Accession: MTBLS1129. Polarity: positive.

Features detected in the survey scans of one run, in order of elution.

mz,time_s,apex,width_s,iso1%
332.332,381,1.5e4,3,26
232.927,381,4.9e3,8,-
437.199,381,6.0e3,5,-
203.106,381,4.9e3,4,-
399.251,382,1.5e4,3,-
509.283,382,8.0e3,4,27
488.583,382,5.4e3,3,-
516.386,382,1.9e4,4,30
315.181,382,5.0e3,4,-
449.506,382,3.6e3,3,-
227.127,382,3.6e3,5,-
383.279,383,2.3e4,4,-
400.305,383,1.6e4,4,24
327.239,383,1.1e4,2,-
384.306,383,1.1e4,5,-
271.154,383,8.8e3,5,-
465.260,383,5.9e3,5,26
405.467,383,4.9e3,3,-
377.205,383,4.5e3,5,-
277.216,383,1.0e4,2,21
429.334,383,5.6e3,4,-
231.907,383,4.9e3,6,-
356.280,383,4.6e3,5,-
435.285,384,9.7e3,22,26
359.192,384,5.4e3,5,-
463.261,384,3.9e3,8,41
285.221,384,3.2e3,5,-
284.330,385,9.9e3,3,-
125.083,385,5.4e3,8,-
283.223,385,9.6e3,8,-
282.903,385,3.5e3,4,-
272.936,386,5.9e3,7,-
218.151,386,3.5e3,5,-
329.248,386,5.1e3,8,-
305.247,386,8.2e3,10,-
372.346,386,7.1e3,3,-
229.142,387,3.7e3,4,-
426.357,387,5.6e3,3,-
237.002,388,3.7e3,3,-
146.981,388,3.7e3,3,-
522.355,388,1.6e4,4,28
280.653,388,4.2e3,3,-
238.627,388,1.9e4,4,24
460.278,388,1.8e4,4,24
476.246,388,1.2e4,4,-
438.512,388,6.2e3,3,-
566.308,388,4.5e3,4,37
266.284,388,3.7e3,5,-
433.201,389,1.1e4,4,19
504.342,389,1.0e4,4,25
236.999,389,3.5e3,3,-
456.219,389,3.4e3,4,-
302.633,389,3.3e3,4,-
260.658,389,2.3e4,4,25
277.216,389,1.5e4,4,21
279.092,389,9.5e3,5,-
295.227,389,3.3e3,4,-
341.307,389,3.2e3,12,-
259.651,389,9.5e3,2,-
502.324,389,5.3e3,4,-
669.415,390,4.4e3,10,-
318.876,391,1.2e4,1,-
338.344,391,1.2e4,2,-
231.907,391,1.0e4,12,-
101.949,391,1.0e4,1,-
188.916,391,8.7e3,2,-
100.112,391,6.5e3,1,-
337.205,391,5.4e3,4,-
341.180,391,4.4e3,2,-
77.037,391,4.0e3,1,-
361.868,391,3.2e3,1,-
151.035,391,5.2e3,14,-
263.237,391,3.6e3,5,-
363.317,391,4.1e3,3,27
300.992,392,8.9e3,6,17
301.140,392,1.6e4,5,18
603.533,392,3.7e3,8,38
237.002,392,3.2e3,7,-
406.272,393,1.1e4,4,21
151.034,393,4.8e3,10,-
399.176,393,8.7e3,3,19
383.406,393,5.2e3,3,-
282.907,393,3.7e3,1,-
259.153,393,4.1e3,4,-
355.067,393,3.4e3,3,-
326.377,394,4.2e3,3,26
282.903,394,3.2e3,2,-
261.127,394,3.6e3,2,-
261.130,396,3.3e3,6,-
272.933,396,5.3e3,3,-
229.139,396,4.3e3,6,-
261.127,396,3.8e3,3,-
282.907,396,3.6e3,3,-
824.530,396,3.2e3,4,38
358.365,397,5.1e3,3,-
464.313,397,1.8e4,5,25
343.223,397,5.2e3,7,34
273.663,398,3.5e3,4,-
508.374,398,1.4e4,4,25
780.515,398,5.8e3,4,38
298.273,398,3.4e3,4,-
218.151,398,3.2e3,12,-
255.942,398,7.9e3,2,-
603.537,399,3.6e3,3,-
284.226,399,5.6e3,3,-
437.191,400,3.2e3,4,-
736.480,400,7.6e3,4,43
126.990,401,3.9e3,25,-
709.486,401,3.2e3,4,-
371.272,402,2.2e4,5,-
350.324,402,1.1e4,4,22
305.268,402,1.1e4,4,20
692.456,402,6.7e3,5,40
272.933,402,5.0e3,2,-
345.197,402,4.0e3,4,27
394.350,402,3.6e3,4,30
722.504,402,3.2e3,5,47
349.293,402,9.4e3,3,-
345.191,402,3.8e3,4,-
237.002,402,3.1e3,3,-
150.102,403,4.1e3,15,-
133.063,403,4.7e3,77,-
319.223,403,4.4e3,7,-
282.903,403,3.9e3,13,-
678.476,404,4.3e3,6,39
452.311,404,3.7e3,4,33
648.436,404,6.2e3,2,37
279.233,404,5.5e3,8,-
603.536,404,4.1e3,3,-
704.575,404,5.5e3,15,-
634.451,405,6.1e3,5,30
261.130,405,3.9e3,7,-
236.999,405,3.4e3,10,-
117.959,405,3.6e3,133,-
234.040,406,4.1e3,9,-
435.285,406,6.5e3,17,-
590.424,406,6.4e3,6,34
604.410,406,5.1e3,5,-
546.399,407,6.1e3,6,35
349.272,407,1.5e4,4,23
115.963,407,8.6e3,139,-
560.382,408,5.3e3,5,32
502.377,408,4.3e3,3,-
394.270,408,9.2e3,3,-
255.942,408,6.1e3,2,-
372.284,408,3.4e3,3,24
346.255,408,5.1e3,2,-
782.562,408,4.6e3,19,-
507.326,408,3.8e3,6,31
339.219,409,1.2e4,3,19
357.230,409,5.2e3,3,-
364.267,409,4.8e3,4,37
247.241,409,4.7e3,4,-
321.208,409,4.0e3,3,-
398.216,409,3.5e3,4,-
265.253,409,1.6e4,3,19
380.247,409,1.1e4,3,22
279.092,409,1.1e4,28,-
283.265,409,3.4e3,3,-
360.360,409,6.0e3,4,32
382.288,409,3.2e3,3,-
419.276,410,4.7e3,6,-
463.301,410,4.0e3,6,-
190.629,410,3.7e3,4,-
297.240,410,9.5e3,9,-
786.596,410,4.2e3,22,-
430.386,410,3.7e3,4,-
375.249,410,5.7e3,7,17
516.358,410,4.2e3,4,-
303.232,410,3.8e3,7,23
234.037,411,4.6e3,4,-
722.516,411,4.0e3,4,50
371.264,411,9.7e3,5,-
452.314,411,4.5e3,5,28
261.130,411,4.2e3,4,-
348.289,411,5.5e3,3,-
346.269,412,2.0e4,3,22
324.289,412,1.6e4,3,24
370.270,412,1.2e4,3,-
725.552,414,3.3e3,9,-
255.945,414,5.9e3,6,-
229.139,415,4.8e3,6,-
273.917,415,3.2e3,13,-
199.187,415,6.4e3,30,-
752.512,415,3.4e3,14,-
312.364,415,3.6e3,3,26
471.328,415,3.3e3,15,-
400.375,416,4.2e3,3,-
338.269,416,3.6e3,3,-
311.218,417,7.0e3,3,-
225.911,417,1.1e4,62,-
362.241,418,3.7e3,3,-
197.916,418,3.2e3,69,-
309.204,418,1.6e4,3,-
413.262,418,4.7e3,2,-
383.206,418,3.4e3,2,-
69.994,419,4.2e3,96,-
759.570,419,4.8e3,25,-
321.239,419,3.8e3,4,-
516.383,420,3.3e3,20,43
441.188,420,1.5e4,4,20
425.426,420,8.4e3,2,-
448.290,420,5.4e3,4,-
403.231,420,3.6e3,4,23
272.933,420,3.2e3,3,-
332.332,421,1.5e4,2,-
188.919,421,1.5e4,2,-
198.938,421,1.4e4,2,-
101.950,421,1.2e4,1,-
338.344,421,1.2e4,2,-
231.907,421,9.5e3,2,-
151.034,421,6.4e3,28,-
255.945,421,6.2e3,5,-
400.294,421,4.0e3,3,-
538.340,421,3.7e3,16,-
505.224,421,3.6e3,17,32
482.324,422,8.3e3,4,-
603.531,422,4.9e3,25,-
272.936,422,3.3e3,3,-
228.229,422,5.9e3,4,-
228.233,422,6.4e3,5,-
218.151,422,3.6e3,5,-
524.370,423,2.3e4,3,25
104.107,423,5.8e3,5,-
383.201,423,3.5e3,10,-
201.975,423,3.2e3,97,-
261.130,423,5.7e3,15,-
546.354,423,3.2e3,5,35
355.281,424,3.2e3,13,-
759.568,424,5.5e3,3,-
362.240,424,3.8e3,5,-
435.284,425,3.4e3,4,-
437.194,425,4.1e3,35,-
352.283,426,7.1e3,3,-
724.531,426,4.5e3,4,-
546.488,426,3.3e3,5,-
724.524,426,4.2e3,6,-
372.276,427,3.4e3,18,-
478.327,427,3.4e3,37,-
359.237,427,3.2e3,4,-
582.369,427,3.2e3,26,-
341.263,427,3.5e3,2,-
398.762,427,3.2e3,33,-
421.270,428,1.5e4,43,24
441.296,428,1.1e4,4,26
229.139,428,5.3e3,3,-
124.961,428,3.5e3,36,-
372.274,428,3.2e3,8,30
344.257,429,1.2e4,3,19
450.307,429,6.0e3,3,24
217.104,429,7.5e3,37,-
706.522,429,5.5e3,3,39
358.294,430,8.7e3,3,-
399.769,431,3.2e3,52,-
606.558,432,3.4e3,10,-
471.136,432,5.4e3,5,29
383.278,432,3.7e3,4,-
325.201,432,2.4e4,3,31
409.166,432,1.1e4,4,21
267.210,432,1.1e4,3,-
808.573,432,4.2e3,3,-
426.156,432,3.8e3,3,-
247.170,432,3.7e3,3,-
441.105,432,3.5e3,3,-
356.148,432,3.2e3,4,-
347.195,433,1.6e4,4,19
357.145,433,8.2e3,4,27
300.291,433,7.8e3,4,19
546.484,433,6.0e3,6,44
371.766,433,5.2e3,58,-
400.305,433,3.3e3,8,-
751.389,433,1.0e4,3,42
752.506,434,3.4e3,3,-
425.209,435,5.1e3,2,-
510.389,435,9.4e3,3,-
229.139,435,5.1e3,5,-
166.103,435,3.3e3,7,-
422.274,435,3.2e3,6,-
471.327,436,3.2e3,11,-
425.214,436,5.7e3,6,-
133.063,436,5.3e3,38,-
217.107,437,7.5e3,3,-
354.289,437,4.6e3,5,-
182.961,437,3.9e3,38,-
317.181,437,1.1e4,4,-
384.307,437,6.6e3,8,35
526.312,437,4.6e3,10,-
478.328,437,3.5e3,22,-
340.392,438,4.6e3,4,-
751.406,438,3.7e3,3,-
143.959,439,7.2e3,26,-
752.517,439,3.9e3,24,-
428.325,439,6.9e3,2,-
305.154,439,3.1e3,2,-
243.210,440,3.4e3,4,-
317.178,440,1.2e4,7,-
335.150,440,9.2e3,4,19
256.263,440,3.3e3,3,-
344.260,441,1.7e4,5,22
229.142,441,5.9e3,5,-
400.309,441,3.2e3,2,-
326.304,442,1.1e4,4,22
311.254,442,4.3e3,6,-
186.980,442,3.6e3,53,-
337.103,443,5.3e3,66,-
166.104,443,4.4e3,2,-
516.382,443,3.9e3,4,-
362.240,443,3.5e3,11,-
560.411,443,3.2e3,15,-
150.102,443,3.7e3,43,-
305.245,443,3.4e3,2,-
145.953,443,3.4e3,22,-
425.210,443,5.2e3,3,-
811.662,443,3.8e3,15,-
361.234,444,1.5e4,19,-
437.191,444,4.8e3,19,-
606.548,444,3.3e3,6,-
184.986,444,9.1e3,58,-
735.417,444,4.5e3,3,47
217.104,445,8.4e3,15,-
362.237,445,3.5e3,6,-
284.910,445,3.2e3,3,-
355.283,445,3.1e3,13,-
744.580,446,3.6e3,4,-
308.188,446,3.1e3,2,-
506.490,447,3.1e3,21,41
328.282,447,1.0e4,2,-
435.180,447,9.5e3,4,25
380.316,447,6.6e3,3,24
802.519,447,6.1e3,3,-
467.116,447,4.2e3,3,38
718.413,447,3.8e3,3,31
735.386,447,7.5e3,3,50
259.170,447,7.2e3,3,-
115.054,447,5.2e3,3,-
382.166,447,4.1e3,3,-
709.492,447,4.1e3,25,-
465.235,447,4.0e3,4,-
441.197,447,3.3e3,5,-
329.576,448,2.2e4,2,17
293.226,448,1.9e4,3,23
383.167,448,1.4e4,3,26
802.532,448,6.8e3,3,-
389.183,448,6.8e3,3,-
215.179,448,6.7e3,2,-
269.224,448,6.7e3,4,-
128.061,448,5.8e3,3,-
756.552,448,5.2e3,4,-
338.341,448,4.8e3,12,-
768.578,448,4.6e3,4,-
273.186,448,4.4e3,3,-
218.148,448,3.9e3,3,-
287.197,448,3.8e3,3,-
233.152,448,3.7e3,3,-
175.147,448,3.7e3,3,-
131.085,448,3.4e3,3,-
717.415,448,8.0e3,3,46
450.290,448,6.0e3,9,-
766.562,448,5.8e3,4,29
419.204,448,3.5e3,4,30
770.595,448,3.4e3,3,-
752.521,448,4.7e3,4,44
744.592,448,4.4e3,12,-
305.247,449,9.0e3,3,-
705.579,449,8.6e3,16,25
453.159,449,4.1e3,6,-
284.913,449,3.1e3,2,-
679.416,449,3.4e3,3,46
110.070,450,3.9e3,4,-
149.082,450,5.5e3,66,-
744.579,450,4.5e3,4,-
460.268,450,3.7e3,20,-
332.332,450,1.4e4,2,-
241.882,450,7.5e3,2,-
310.310,450,7.3e3,7,-
77.038,450,5.4e3,2,-
507.500,450,3.5e3,2,-
515.128,450,3.1e3,5,-
284.910,451,3.5e3,4,-
256.263,451,1.3e4,5,20
229.142,451,6.1e3,10,-
400.303,451,3.6e3,22,-
370.279,451,3.9e3,2,-
359.237,451,3.8e3,12,-
378.296,452,7.3e3,9,27
370.275,452,4.0e3,6,-
350.178,452,3.7e3,1,-
255.232,452,1.3e4,3,-
334.205,452,9.9e3,3,23
293.179,452,8.5e3,3,20
299.195,452,4.6e3,2,-
309.145,452,4.4e3,3,-
343.286,452,1.4e4,21,-
318.226,452,9.2e3,3,28
229.139,452,5.9e3,3,-
368.201,453,5.2e3,4,57
720.042,453,1.4e4,2,24
455.180,453,6.6e3,2,-
377.187,453,5.0e3,3,36
735.670,453,4.5e3,2,-
